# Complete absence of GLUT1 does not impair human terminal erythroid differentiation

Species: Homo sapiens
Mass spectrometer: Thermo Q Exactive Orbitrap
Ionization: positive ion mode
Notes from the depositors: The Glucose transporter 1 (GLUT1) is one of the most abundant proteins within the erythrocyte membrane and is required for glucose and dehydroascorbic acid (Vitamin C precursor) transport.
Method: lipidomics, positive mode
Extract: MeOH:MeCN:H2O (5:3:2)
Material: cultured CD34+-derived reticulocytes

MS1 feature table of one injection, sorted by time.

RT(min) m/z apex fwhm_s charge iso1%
0.27 238.8803 3.4e6 5 - -
0.27 305.1567 2.8e6 5 - -
0.27 233.0784 2.6e6 5 - -
0.27 460.8446 2.4e6 5 - -
0.27 436.8003 2.4e6 5 - -
0.27 302.9123 2.3e6 5 - -
0.27 386.9121 2.3e6 6 - -
0.27 458.8477 2.3e6 6 - -
0.27 277.1045 2.2e6 8 - -
0.27 221.0419 2.0e6 5 - -
0.27 360.8707 1.9e6 5 - -
0.27 162.9507 1.8e6 6 - -
0.27 362.8677 1.8e6 5 - -
0.27 524.8769 1.8e6 5 - -
0.27 526.8739 1.7e6 5 - -
0.27 434.8033 1.6e6 5 - -
0.27 502.8293 1.6e6 5 - -
0.27 518.8035 1.5e6 4 - -
0.27 296.8389 1.4e6 5 - -
0.27 159.0626 1.4e6 4 - -
0.27 378.8418 1.4e6 4 - -
0.27 376.8447 1.3e6 5 - -
0.27 304.9093 1.3e6 5 - -
0.27 422.8232 1.3e6 5 - -
0.27 500.8323 1.3e6 5 - -
0.27 294.8418 1.3e6 5 - -
0.27 252.8571 1.2e6 5 - -
0.27 438.7975 1.2e6 5 - -
0.27 318.8862 1.2e6 5 - -
0.27 321.1307 1.2e6 5 - -
0.27 135.0028 1.2e6 6 - -
0.27 231.1201 1.1e6 4 - -
0.27 238.8623 1.1e6 8 - -
0.27 516.8065 1.0e6 4 - -
0.27 446.8677 9.6e5 4 - -
0.27 320.8833 9.2e5 5 - -
0.27 254.8542 8.4e5 5 - -
0.27 462.8420 8.0e5 5 - -
0.27 298.8180 7.1e5 6 - -
0.27 240.8776 6.7e5 4 - -
0.27 365.1569 6.2e5 5 - -
0.27 320.7998 5.4e5 7 - -
0.27 178.9246 4.5e5 5 - -
0.27 240.8595 4.2e5 8 - -
0.29 260.9276 1.4e7 6 - -
0.29 408.9597 6.9e6 6 1 9
0.29 262.9249 5.6e6 6 - -
0.29 466.9185 4.0e6 6 - -
0.29 276.9016 3.7e6 6 - -
0.29 225.0343 3.0e6 8 1 7
0.29 482.8923 2.8e6 6 - -
0.29 215.1252 2.4e6 5 - -
0.29 468.9153 2.3e6 5 - -
0.29 326.9567 2.3e6 6 - -
0.29 400.8892 2.1e6 5 - -
0.29 484.8891 2.0e6 5 - -
0.29 548.9214 2.0e6 5 - -
0.29 564.8952 1.7e6 5 - -
0.29 402.8863 1.6e6 5 - -
0.29 342.9307 1.6e6 5 - -
0.29 550.9186 1.4e6 6 - -
0.29 630.9242 1.4e6 4 - -
0.29 646.8978 1.3e6 5 - -
0.29 542.8482 1.3e6 5 - -
0.29 540.8508 1.3e6 5 - -
0.29 566.8926 1.2e6 4 - -
0.29 225.1095 1.2e6 5 - -
0.29 498.8664 9.7e5 5 - -
0.29 299.0086 9.5e5 6 - -
0.29 608.8772 9.4e5 6 - -
0.29 728.9003 9.3e5 5 - -
0.29 648.8958 9.2e5 5 - -
0.29 251.1252 9.1e5 4 - -
0.29 632.9218 7.8e5 4 - -
0.29 580.8690 7.7e5 5 - -
0.29 416.8630 7.5e5 5 - -
0.29 712.9269 7.3e5 5 - -
0.29 246.8673 7.0e5 8 - -
0.29 318.8028 6.9e5 6 - -
0.29 227.0500 5.7e5 8 - -
0.29 418.8599 5.5e5 5 - -
0.29 558.8222 5.2e5 4 - -
0.29 264.9228 3.7e5 4 - -
0.29 176.0405 3.5e5 5 - -
0.29 400.8056 3.1e5 8 - -
0.29 304.8914 3.1e5 6 - -
0.31 268.9980 9.2e7 6 1 7
0.31 284.9720 3.5e7 6 1 6
0.31 186.9952 3.4e7 6 1 4
0.31 433.0041 2.4e7 6 1 11
0.31 515.0073 1.7e7 5 1 12
0.31 448.9780 1.3e7 6 1 11
0.31 351.0011 1.2e7 6 1 9
0.31 530.9812 9.0e6 5 1 12
0.31 366.9751 8.7e6 6 1 10
0.31 597.0100 7.3e6 5 1 15
0.31 490.9628 6.7e6 6 1 9
0.31 300.9460 5.3e6 6 1 7
0.31 424.9335 4.7e6 5 - -
0.31 180.9037 4.7e6 10 - -
